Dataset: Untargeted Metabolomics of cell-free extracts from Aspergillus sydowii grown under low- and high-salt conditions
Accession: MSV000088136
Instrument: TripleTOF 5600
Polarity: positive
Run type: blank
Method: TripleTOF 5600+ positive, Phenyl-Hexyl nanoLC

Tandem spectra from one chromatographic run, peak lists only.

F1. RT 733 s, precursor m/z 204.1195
188.9851:16%
187.0977:33%
186.1311:3%
176.9973:3%
176.9859:4%
169.0863:34%
162.9689:4%
160.0129:3%
158.9731:100%
158.1161:3%
158.0354:12%
158.0023:34%
157.9661:10%
151.0733:4%
145.9652:16%
141.0894:6%
131.9490:4%
130.9761:14%
130.9419:8%
123.0823:12%
114.9851:6%
102.9486:9%

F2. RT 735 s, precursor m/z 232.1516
232.1479:11%
214.1122:9%
190.9839:87%
190.8774:3%
186.9890:100%
186.1183:3%
186.0150:17%
173.9791:11%
172.9896:8%
162.9600:5%
162.9498:14%
158.9960:13%
156.9770:17%
148.9741:9%
144.9763:41%
144.9378:5%
143.9552:9%
142.9981:7%
141.9626:13%
134.9608:7%
130.9581:5%
116.9373:4%

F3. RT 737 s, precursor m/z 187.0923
171.9693:15%
169.0853:27%
155.1078:7%
151.0746:6%
145.9541:35%
142.9936:6%
142.9664:4%
141.9578:100%
141.0915:6%
140.9864:22%
140.9589:5%
130.9434:5%
128.9506:60%
123.0800:16%
117.9607:5%
116.9519:9%
113.9645:8%
101.9658:5%
100.9567:5%
98.9765:15%
97.9690:7%
89.0594:4%

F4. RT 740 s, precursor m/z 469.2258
451.2153:46%
423.0722:44%
371.1662:100%
371.1458:50%
367.2030:41%
349.1910:97%
305.1604:81%
261.1344:35%
219.1282:51%
199.0944:43%
177.1137:56%
173.0792:40%
163.0982:50%
155.0713:92%
147.0613:41%
133.0844:80%
129.0563:31%
111.0456:30%
103.0408:78%
99.0409:53%
89.0626:86%
87.0500:48%

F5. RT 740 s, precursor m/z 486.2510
469.2365:100%
469.2153:72%
451.2227:25%
451.2061:16%
423.2297:14%
423.1999:14%
394.0661:16%
363.1683:25%
319.1345:21%
305.1613:15%
301.1209:9%
272.0387:10%
261.1378:10%
243.1332:12%
235.1193:11%
209.1004:9%
173.0790:12%
155.0710:20%
147.0655:11%
133.0856:20%
111.0463:10%
103.0401:14%

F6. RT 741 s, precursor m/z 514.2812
514.2839:19%
469.2206:23%
425.1937:2%
423.2061:2%
422.0633:100%
363.1552:3%
349.1891:2%
256.0016:38%
243.1249:3%
155.0705:2%

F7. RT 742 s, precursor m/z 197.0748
197.0740:100%
167.0682:2%
151.0310:10%
123.0084:3%
123.0018:1%

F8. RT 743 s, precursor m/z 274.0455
256.0424:100%
233.0102:89%
230.0226:20%
228.0459:74%
228.0058:40%
227.0056:30%
226.9893:7%
214.9997:43%
201.0269:19%
200.0139:95%
187.0060:55%
186.9663:55%
186.0895:12%
186.0770:18%
173.9592:12%
169.9659:6%
168.0675:17%
167.0720:35%
158.9739:37%
144.9629:16%

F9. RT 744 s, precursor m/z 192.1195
192.1228:4%
175.0955:40%
174.0940:5%
157.0844:100%
146.9747:11%
139.0771:3%
134.0674:3%
130.9352:3%
111.0749:4%
83.0883:5%
72.9365:3%

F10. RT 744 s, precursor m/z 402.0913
384.0899:100%
366.1286:11%
356.0965:14%
356.0713:8%
338.0898:11%
294.0742:5%

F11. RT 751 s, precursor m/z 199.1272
199.1269:100%
181.1142:5%
181.0785:5%
171.0755:5%
163.1452:5%
158.0423:4%
157.9770:3%
157.0598:17%
153.0903:5%
153.0558:10%
141.0392:4%
140.9606:2%
130.0047:3%
127.1507:2%
111.1168:99%
111.0435:9%
97.0990:3%
83.0871:4%
71.0492:4%
69.0726:23%
55.0573:3%

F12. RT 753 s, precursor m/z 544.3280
544.3243:55%
499.3259:3%
499.2731:100%
498.2131:3%
481.2685:2%
455.2543:6%
411.2229:6%
393.2059:2%
305.1570:4%
287.1608:3%
261.1284:4%
243.1132:2%
217.1055:2%
199.0975:2%
195.1179:6%
177.1079:4%
173.0818:5%
155.0648:6%
151.0951:4%
133.0876:12%
99.0462:2%
89.0586:4%

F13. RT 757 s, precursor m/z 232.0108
215.1228:5%
214.1418:7%
190.9859:100%
190.0095:4%
186.9854:55%
186.0160:7%
185.9967:6%
174.0174:5%
173.9801:6%
172.9832:9%
169.1236:6%
162.9521:21%
158.9887:8%
158.9532:9%
156.9756:21%
144.9791:43%
144.9547:5%
144.9405:8%
143.9558:15%
134.9563:7%
130.9637:6%
116.9459:13%

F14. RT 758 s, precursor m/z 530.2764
513.3199:3%
513.2429:100%
495.2365:3%
469.2298:3%
467.2448:10%
363.1665:9%
319.1320:8%
305.1561:15%
301.1296:4%
261.1242:7%
239.1441:4%
199.0979:6%
195.1223:5%
191.0924:5%
177.1099:4%
173.0772:4%
163.0887:5%
155.0678:11%
147.0661:4%
133.0894:5%
111.0383:3%
103.0409:6%

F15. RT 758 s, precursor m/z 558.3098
513.2523:100%
495.2568:6%
495.2266:11%
467.2411:21%
391.1817:7%
363.1696:11%
349.1775:5%
319.1390:17%
303.1412:6%
287.1559:10%
273.1291:7%
261.1258:7%
257.1363:11%
235.1164:8%
229.0982:7%
199.0969:6%
191.0856:13%
177.1136:6%
155.0708:11%
147.0615:6%
133.0872:9%
89.0641:13%

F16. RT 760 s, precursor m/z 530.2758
530.2795:5%
513.2484:100%
495.2824:5%
495.2541:5%
495.2357:9%
469.2010:5%
407.1891:12%
363.1852:5%
363.1724:5%
319.1298:10%
305.1805:6%
305.1498:4%
273.1293:5%
243.1340:6%
217.1049:9%
191.0831:6%
173.0768:8%
161.0735:4%
133.0844:14%
131.0649:8%
125.0633:8%
99.0437:4%

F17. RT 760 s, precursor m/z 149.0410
133.0143:37%
121.1036:15%
89.0616:100%
61.0317:38%

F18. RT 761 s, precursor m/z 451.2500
435.0843:3%
346.9918:3%
304.1906:5%
261.1862:6%
261.1600:100%
233.1707:5%
229.1558:2%
191.1032:6%
142.0851:40%
114.0910:10%

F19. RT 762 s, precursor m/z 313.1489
313.1520:100%
295.1385:10%
295.1100:9%
295.0501:5%
272.0544:4%
272.0195:4%
257.2606:11%
253.9824:2%
226.0576:3%
225.1194:2%
223.0718:3%
223.0581:2%
207.0330:5%
205.0019:2%
166.0871:28%
149.0298:13%
149.0187:7%
121.0268:3%
120.0807:90%
91.0571:10%

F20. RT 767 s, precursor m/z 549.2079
549.2106:100%
504.3258:12%
504.3013:26%
503.3101:4%
503.2845:1%
502.6865:2%
491.1959:8%
460.2861:2%
460.2713:2%
459.2744:2%
416.2723:2%
416.2349:2%
415.2611:2%
222.1401:2%
221.1372:5%
219.1185:2%
178.1176:4%
177.1101:8%
175.0986:2%
134.0889:3%
133.0851:11%
89.0596:6%

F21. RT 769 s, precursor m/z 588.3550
543.3109:43%
543.2828:100%
499.2644:14%
455.2328:14%
331.1644:23%
305.1535:11%
287.1485:11%
287.1377:7%
239.1454:17%
199.0950:3%
177.1129:9%
173.0745:11%
155.0734:19%
151.0970:8%
133.0851:51%
111.0437:7%
89.0589:4%

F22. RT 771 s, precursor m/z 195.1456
195.1481:100%
177.1613:14%
177.0964:2%
177.0709:6%
177.0309:2%
177.0112:4%
176.9286:2%
167.0931:1%
167.0735:5%
153.0498:11%
149.0567:13%
149.0252:13%
149.0134:4%
139.0745:1%
139.0304:2%
125.0250:1%
121.0107:1%
119.0496:1%
113.0752:8%
107.0549:2%

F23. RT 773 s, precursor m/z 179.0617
179.0637:100%
164.0325:2%
161.1004:2%
161.0891:2%
161.0601:10%
161.0287:2%
151.0758:1%
150.9978:2%
150.0285:1%
137.9654:2%
135.0624:1%
133.0597:4%
133.0241:2%
123.0025:4%
121.0245:2%
91.0660:13%
90.0648:3%
89.0620:15%
73.0678:1%
63.0354:3%
62.0324:2%
61.0310:6%

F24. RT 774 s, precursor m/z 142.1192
142.1223:100%
113.9654:1%
112.9559:1%
100.9318:1%
97.9692:23%
89.9440:1%
83.0872:1%
72.9367:1%
60.0467:4%
56.9444:2%
55.0579:1%

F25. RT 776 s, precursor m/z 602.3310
602.3236:100%
557.2923:77%
557.2659:67%
557.2303:11%
539.2733:22%
511.2596:16%
407.1939:14%
363.1555:18%
349.1926:17%
331.1781:4%
253.1356:7%
235.1133:21%
219.1636:3%
209.0998:10%
199.0992:10%
177.1138:14%
147.0676:11%
133.0850:27%

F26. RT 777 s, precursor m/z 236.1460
219.1226:63%
218.2154:25%
218.1954:56%
201.1194:28%
201.1069:45%
201.0147:30%
196.0056:13%
194.9763:17%
192.1827:13%
191.1046:4%
190.0120:13%
189.9882:38%
180.1180:29%
177.9976:24%
173.1213:30%
155.1088:100%
148.9727:7%
145.9941:4%
145.9728:7%
124.0503:7%

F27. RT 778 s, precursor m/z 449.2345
449.2365:3%
431.2349:10%
431.2118:3%
345.0110:10%
343.0183:5%
284.1499:4%
261.1606:100%
233.1674:9%
233.1545:2%
142.0857:28%
120.0788:4%
114.0910:8%

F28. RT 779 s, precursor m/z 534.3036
534.3066:49%
517.3281:6%
517.3106:30%
517.2916:48%
517.2706:54%
455.2278:6%
367.1958:38%
309.1894:21%
265.1755:26%
235.1183:32%
222.0785:23%
221.0840:8%
219.1217:12%
207.1149:17%
191.0871:36%
177.1134:40%
175.0923:33%
163.0956:20%
133.0832:100%
131.0693:5%
103.0399:29%
89.0595:40%

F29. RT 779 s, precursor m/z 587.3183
587.3170:47%
499.2893:21%
419.2188:12%
375.1926:13%
349.1688:36%
331.1589:17%
305.1599:42%
287.1489:34%
261.1375:54%
239.1459:29%
177.1094:47%
175.0920:16%
173.0812:11%
155.0652:33%
137.0619:14%
133.0863:100%
131.0679:11%
125.0565:12%
111.0420:17%
89.0699:13%
89.0573:42%
87.0494:15%

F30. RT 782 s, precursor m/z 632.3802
632.3831:98%
587.3174:100%
586.2785:5%
543.3082:11%
543.2772:3%
499.2761:3%
437.2439:4%
393.2161:5%
349.2012:3%
331.1679:4%
305.1539:11%
283.1723:3%
243.1186:6%
217.1000:3%
199.0951:8%
195.1201:5%
177.1136:13%
173.0765:8%
155.0696:10%
133.0861:24%
89.0596:7%
87.0422:4%

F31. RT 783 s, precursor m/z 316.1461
316.1446:100%
286.0480:3%
282.0569:6%
281.1324:3%
275.0237:16%
229.0313:20%
224.0392:6%
213.0197:11%
198.0287:11%
197.1086:19%
194.9466:8%
177.1099:8%
173.0683:8%
169.0944:10%
133.0829:10%
123.1291:2%
89.0638:12%

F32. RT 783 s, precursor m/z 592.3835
592.3817:83%
547.3337:100%
547.2939:8%
459.2840:5%
353.2152:6%
283.1621:4%
265.1675:14%
265.1492:7%
221.1365:19%
177.1100:41%
175.0930:10%
133.0855:60%
131.0673:8%
89.0599:18%

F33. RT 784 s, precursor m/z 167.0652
149.1289:32%
149.0947:10%
149.0489:35%
149.0209:87%
139.1037:7%
139.0746:100%
131.0875:7%
126.0336:5%
126.0146:12%
125.9878:17%
125.0622:7%
124.0540:7%
123.0817:7%
121.0966:16%
121.0645:28%
121.0257:38%
107.0835:7%
107.0519:15%
105.0316:7%
79.0531:8%
69.0717:5%
67.0543:16%

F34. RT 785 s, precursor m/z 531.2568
485.2692:30%
473.2594:7%
323.1731:36%
308.1542:6%
279.1583:6%
235.1385:15%
235.1163:26%
235.1028:10%
207.1188:48%
191.0921:47%
177.1043:4%
175.0930:22%
147.0968:16%
147.0668:42%
133.0850:37%
121.0860:7%
119.0770:4%
103.0394:100%
87.0444:13%
59.0508:3%

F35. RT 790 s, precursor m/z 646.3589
646.3554:100%
601.2972:61%
557.2833:3%
499.2617:2%
437.2346:3%
363.1564:9%
361.1966:6%
319.1311:4%
287.1440:2%
261.1277:3%
235.1116:7%
221.1361:2%
207.1150:4%
191.0908:3%
177.1197:3%
177.1063:2%
173.0804:3%
155.0643:7%
133.0876:10%
131.0702:2%
103.0384:3%
89.0640:2%

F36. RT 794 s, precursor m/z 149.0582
149.0584:31%
133.0140:4%
131.0851:3%
131.0446:4%
121.0973:3%
121.0628:5%
121.0262:6%
107.0473:4%
105.0291:3%
103.9509:2%
103.0746:2%
98.9734:3%
91.0638:8%
90.0647:4%
89.0602:100%
73.0644:2%
61.0306:34%

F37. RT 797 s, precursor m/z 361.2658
361.2678:70%
317.8470:3%
315.2656:100%
210.1916:5%
118.1111:3%
118.0863:5%
106.0950:3%
88.0745:14%
70.0704:4%

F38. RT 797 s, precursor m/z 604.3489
587.3707:27%
587.3506:23%
587.3115:100%
543.3003:14%
499.2781:8%
437.2321:13%
393.2077:20%
331.1688:11%
305.1608:9%
283.1607:13%
243.1319:20%
239.1398:9%
217.1088:11%
199.0941:12%
195.1270:12%
177.1120:35%
155.0700:12%
133.0865:24%
131.0728:9%
111.0443:8%
89.0600:14%
87.0504:8%

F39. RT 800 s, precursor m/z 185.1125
185.1151:81%
167.1480:5%
167.1393:6%
167.1065:7%
167.0695:6%
161.9702:6%
157.0977:3%
149.1305:4%
143.9583:100%
140.9958:12%
140.9640:4%
139.9866:11%
139.9610:9%
139.1109:4%
127.0210:4%
126.9577:8%
125.0942:3%
121.1007:3%
115.9631:11%
114.9562:21%
99.9686:16%
98.9621:7%

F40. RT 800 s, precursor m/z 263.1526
263.1534:3%
245.1359:99%
245.0897:3%
227.1261:100%
221.9858:3%
217.0542:6%
216.9287:4%
177.9945:4%
171.1005:52%
171.0428:2%
165.9705:2%
153.0870:6%
146.9664:3%
143.1002:3%
139.0374:21%
135.0788:5%
125.0947:11%
121.0276:5%
113.0604:2%
97.1031:3%

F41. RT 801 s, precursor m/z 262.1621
252.9402:12%
232.0382:9%
227.1263:11%
221.1626:8%
221.0115:8%
204.0096:100%
158.9748:64%
158.0370:16%
158.0041:56%
157.9729:5%
157.0407:2%
145.9672:37%
143.9861:7%
131.9836:7%
116.9601:6%

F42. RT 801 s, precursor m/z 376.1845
376.1837:90%
360.0608:11%
330.1427:4%
323.0204:5%
289.0251:7%
271.9985:5%
271.9389:25%
270.9815:15%
269.9954:7%
263.1030:20%
235.1056:100%
229.9844:3%
120.0818:2%
87.0253:4%
86.0973:53%

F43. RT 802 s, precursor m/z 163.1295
145.0661:70%
135.0434:56%
117.0733:59%
117.0675:22%
107.0734:21%
101.0959:21%
89.0625:100%
55.0571:5%

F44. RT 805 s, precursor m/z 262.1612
244.1260:22%
244.1092:10%
243.8788:17%
233.1869:24%
232.0515:19%
221.1534:21%
220.9905:10%
220.9831:16%
216.0601:14%
204.0059:100%
198.1246:10%
176.9986:23%
174.0131:15%
173.9591:10%
173.0126:12%
160.0190:24%
159.9835:11%
158.9729:59%
158.0004:56%
157.9636:16%
145.9647:40%
130.9778:23%

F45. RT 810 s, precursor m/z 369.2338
351.1294:25%
337.6709:85%
281.0590:22%
281.0453:22%
281.0122:100%
265.1095:43%
263.1045:32%
257.2549:21%
245.1551:31%
239.1976:21%
216.9776:10%
202.1182:28%
202.0991:19%
199.1138:19%
177.1107:62%
173.0818:44%
155.0702:25%
145.0469:32%
133.0858:69%
89.0587:44%

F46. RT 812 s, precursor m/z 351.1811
275.1476:4%
258.1192:31%
241.0949:3%
240.1151:3%
236.1243:6%
233.1388:5%
232.1397:100%
222.1270:3%
215.1143:5%
213.0570:17%
199.0694:4%
165.0910:12%
149.0953:29%
121.1017:8%
119.0849:5%

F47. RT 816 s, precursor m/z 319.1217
319.1246:100%
301.1029:52%
301.0620:22%
272.9598:7%
259.2569:14%
259.2410:14%
231.0793:26%
227.0560:45%
205.9652:6%
188.9998:6%
177.0524:89%
173.0112:57%
157.0438:24%
151.0367:32%
149.0621:37%
133.0945:5%
123.1185:10%

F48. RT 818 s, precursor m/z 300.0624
284.0493:100%
282.0462:27%
258.8877:18%
242.0254:55%
214.0351:14%
212.0893:19%
212.0777:16%
207.0816:19%
198.0427:17%
198.0303:41%
166.0810:13%
165.9034:17%
165.0752:22%
148.0714:15%
147.0673:16%
136.0823:60%
135.0782:48%
130.0563:19%
129.0533:30%
115.9548:13%
107.0825:17%
70.0356:14%

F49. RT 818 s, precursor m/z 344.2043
299.1504:100%
286.0614:29%
282.0573:7%
265.1348:28%
263.0564:7%
245.0409:10%
245.0301:47%
227.0553:52%
202.0991:24%
170.9971:17%
165.0748:77%
156.9878:24%
147.0673:39%
147.0579:5%
143.0901:5%
135.0754:20%
129.0538:15%
111.0435:14%

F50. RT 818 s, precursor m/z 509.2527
509.2526:13%
491.1097:3%
377.1880:4%
376.2182:6%
376.1868:100%
375.1489:30%
375.1253:6%
321.1311:93%
317.0395:9%
304.1088:2%
264.9648:2%
263.1156:4%
263.0919:5%
247.1625:15%
235.1217:5%
235.1048:13%
211.0743:4%
86.0980:12%

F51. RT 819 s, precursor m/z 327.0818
291.2009:3%
291.0367:2%
286.0571:54%
281.1564:3%
281.0587:13%
263.0471:7%
263.0359:7%
245.0298:100%
227.0301:4%
227.0196:10%
227.0076:4%
211.0980:5%
174.9915:7%
170.9950:4%
159.0021:2%
158.9888:2%
156.9769:8%
98.9850:8%

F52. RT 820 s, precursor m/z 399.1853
399.1815:100%
381.1699:36%
229.0826:2%
211.0909:30%
193.0702:4%

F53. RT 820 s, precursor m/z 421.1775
401.1727:100%
383.1625:95%
359.1363:3%
355.1642:5%
233.0777:11%
171.1019:4%

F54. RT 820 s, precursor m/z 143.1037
143.1051:100%
125.0994:85%
115.0561:4%
107.0855:8%
98.9857:8%
97.1061:81%
83.0886:22%
75.0283:14%
55.0588:6%

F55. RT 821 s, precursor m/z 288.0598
270.0981:5%
270.0834:9%
270.0624:14%
270.0515:13%
247.0257:100%
243.0347:7%
242.0583:10%
242.0231:28%
241.0052:6%
229.0168:52%
227.0000:18%
224.0091:9%
214.0300:45%
196.0252:13%
196.0147:13%
172.9909:6%
172.9853:6%
172.1091:14%
170.0039:16%
160.9908:11%
158.9732:13%
142.9794:10%

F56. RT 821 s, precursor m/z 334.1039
316.0456:3%
288.0657:100%
270.0540:27%
247.0267:12%
243.0304:4%
242.0554:7%
241.0126:9%
224.0097:2%
214.0271:12%
198.0306:4%
196.0187:8%
185.9999:3%
160.9964:2%
158.9812:5%
115.9602:3%

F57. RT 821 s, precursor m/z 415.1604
415.1569:100%
397.1632:2%
245.0676:9%
227.0577:73%
209.0466:11%

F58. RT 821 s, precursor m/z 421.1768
421.1735:3%
401.1721:89%
383.1653:100%
359.1188:8%
355.1808:4%
339.1700:3%
337.1555:4%
233.0760:12%
171.1037:3%

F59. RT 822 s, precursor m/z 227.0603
227.0591:100%
209.1632:3%
209.1496:7%
209.1170:4%
209.0478:35%
199.0862:2%
191.1115:2%
183.0516:2%
182.1251:1%
181.0524:4%
177.1275:5%
165.0242:1%
153.1360:3%
153.0849:4%
153.0248:4%
151.1123:3%
149.1328:8%
139.0429:3%
139.0043:6%
135.1152:11%
128.0683:5%

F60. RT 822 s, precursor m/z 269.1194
251.2020:9%
251.1405:5%
233.1430:12%
229.1038:10%
229.0858:10%
228.0742:7%
227.0970:17%
223.0602:35%
211.0886:100%
209.0599:3%
207.0330:17%
207.0234:5%
193.0733:22%
193.0625:5%
181.0490:7%
153.0898:7%
137.0455:13%

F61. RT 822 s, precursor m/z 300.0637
300.0625:100%
284.0617:31%
284.0468:38%
282.1254:21%
282.0749:7%
282.0471:14%
259.0378:7%
254.1195:6%
253.9846:8%
251.9762:6%
249.1289:13%
242.0283:46%
224.0189:22%
219.1300:7%
212.0848:23%
198.0306:75%
194.0823:6%
193.0610:10%
185.9995:10%
165.8971:6%
115.9577:16%
113.9791:7%

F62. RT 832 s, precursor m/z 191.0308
191.0332:24%
173.0951:67%
173.0224:100%
155.0839:3%
149.9511:3%
145.1007:10%
144.9766:3%
135.0780:3%
133.0643:50%
131.0851:10%
121.0631:8%
91.0548:3%

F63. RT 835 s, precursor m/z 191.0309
191.0321:26%
173.0962:95%
173.0228:100%
155.0838:2%
149.9491:3%
149.0397:2%
145.9539:3%
145.1284:3%
145.1013:17%
145.0260:3%
144.9874:3%
144.9551:3%
135.0785:4%
133.0640:64%
131.0874:19%
129.0697:4%
121.0638:10%
121.0228:4%
105.0672:2%
105.0368:3%
91.0586:2%
71.0543:3%
